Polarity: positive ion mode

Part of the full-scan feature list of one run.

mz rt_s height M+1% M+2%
142.996 12 3.8e1 - -
186.975 33 8.4e1 - -
198.945 43 4.6e2 - -
223.995 43 2.6e2 - -
111.015 43 2.3e2 - -
112.011 43 2.2e2 - -
125.991 43 2.0e2 - -
458.868 43 1.1e2 - -
128.025 43 1.0e2 - -
640.901 43 9.6e1 - -
224.999 43 9.3e1 - -
414.893 43 8.6e1 - -
639.896 43 8.1e1 - -
151.041 43 7.5e1 - -
265.939 43 5.6e1 - -
112.973 43 4.7e1 - -
213.923 44 9.1e1 - -
122.928 48 7.1e2 - -
104.107 51 4.4e2 - -
102.056 51 9.6e1 - -
104.073 52 3.2e2 - -
405.014 54 3.9e1 - -
471.109 55 6.9e1 - -
487.075 55 4.9e1 - -
157.016 55 3.6e1 - -
382.093 56 4.9e2 - -
264.029 56 1.4e2 - -
247.051 56 1.4e2 - -
490.191 56 1.3e2 - -
189.046 56 6.0e1 - -
446.199 56 3.9e1 - -
256.088 57 4.6e2 - -
383.091 57 3.8e2 - -
124.042 57 2.4e2 - -
365.115 57 2.0e2 - -
543.149 57 1.8e2 - -
130.054 57 1.1e2 - -
127.042 57 6.4e1 - -
249.045 57 5.2e1 - -
133.065 57 3.5e1 - -
